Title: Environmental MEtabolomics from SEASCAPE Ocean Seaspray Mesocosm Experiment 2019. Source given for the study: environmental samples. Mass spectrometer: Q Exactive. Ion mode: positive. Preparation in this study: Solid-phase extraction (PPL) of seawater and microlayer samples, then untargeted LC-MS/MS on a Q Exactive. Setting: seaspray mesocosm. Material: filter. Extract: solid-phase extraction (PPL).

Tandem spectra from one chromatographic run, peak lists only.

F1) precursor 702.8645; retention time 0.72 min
strong (>30%): 90.9765 158.9641 226.9516

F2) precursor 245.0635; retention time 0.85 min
strong (>30%): 245.0632
weak (<5%): 51.0049 90.9903 157.1011 171.0803 171.1170 185.0961 187.0576 199.1113 203.1070 227.1072 227.1427 239.1789

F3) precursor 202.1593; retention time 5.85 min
strong (>30%): 202.1590
medium (5-30%): 174.0914
weak (<5%): 126.0364 184.2046

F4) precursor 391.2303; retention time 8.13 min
strong (>30%): 373.2197 391.2306
medium (5-30%): 374.2231

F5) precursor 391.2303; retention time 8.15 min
strong (>30%): 373.2195 391.2303
medium (5-30%): 374.2230

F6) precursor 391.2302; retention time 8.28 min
strong (>30%): 373.2198 391.2305
medium (5-30%): 374.2232

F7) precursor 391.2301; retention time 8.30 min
strong (>30%): 373.2198 391.2306
medium (5-30%): 374.2233

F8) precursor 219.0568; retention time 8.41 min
strong (>30%): 159.0205 219.0568

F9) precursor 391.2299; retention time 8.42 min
strong (>30%): 373.2195 391.2303
medium (5-30%): 374.2229

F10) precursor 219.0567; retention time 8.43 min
strong (>30%): 159.0204 219.0567
weak (<5%): 202.0448

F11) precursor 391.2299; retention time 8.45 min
strong (>30%): 373.2199 391.2307
medium (5-30%): 374.2233

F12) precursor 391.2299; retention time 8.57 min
strong (>30%): 373.2193 391.2302
medium (5-30%): 374.2227
weak (<5%): 109.1009 149.0233

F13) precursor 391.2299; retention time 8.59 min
strong (>30%): 373.2196 391.2305
medium (5-30%): 374.2231
weak (<5%): 109.1010 149.0232

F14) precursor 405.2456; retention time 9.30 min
strong (>30%): 373.2198
medium (5-30%): 387.2352 405.2459

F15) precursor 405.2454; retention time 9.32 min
strong (>30%): 373.2196
medium (5-30%): 387.2350 405.2458

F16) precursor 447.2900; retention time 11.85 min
strong (>30%): 446.2812 447.2926

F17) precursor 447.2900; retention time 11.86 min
strong (>30%): 446.2809 447.2924

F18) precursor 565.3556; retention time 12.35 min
strong (>30%): 547.3453 565.3560
medium (5-30%): 548.3487
weak (<5%): 136.1120 196.1329

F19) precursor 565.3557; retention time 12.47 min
strong (>30%): 547.3456 565.3563
medium (5-30%): 548.3489
weak (<5%): 149.0236

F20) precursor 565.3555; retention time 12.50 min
strong (>30%): 547.3446 565.3553
medium (5-30%): 548.3477
weak (<5%): 149.0224

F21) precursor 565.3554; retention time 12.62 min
strong (>30%): 547.3452 565.3558
medium (5-30%): 548.3484
weak (<5%): 149.0227 193.0493

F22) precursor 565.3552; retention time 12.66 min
strong (>30%): 547.3453 565.3559
medium (5-30%): 548.3482
weak (<5%): 149.0231

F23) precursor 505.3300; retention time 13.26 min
strong (>30%): 505.3353
medium (5-30%): 504.3228

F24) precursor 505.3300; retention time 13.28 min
strong (>30%): 505.3344
medium (5-30%): 504.3227

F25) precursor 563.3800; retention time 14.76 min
strong (>30%): 563.3757
medium (5-30%): 562.3641

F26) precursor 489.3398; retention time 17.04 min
strong (>30%): 489.3400
weak (<5%): 446.2840

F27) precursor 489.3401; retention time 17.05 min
strong (>30%): 489.3394
weak (<5%): 446.2822

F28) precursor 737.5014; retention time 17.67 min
strong (>30%): 737.5018

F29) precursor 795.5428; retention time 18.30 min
strong (>30%): 795.5434
weak (<5%): 149.0231

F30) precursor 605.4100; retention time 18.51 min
strong (>30%): 605.4130
weak (<5%): 562.3613 563.3668 600.5445
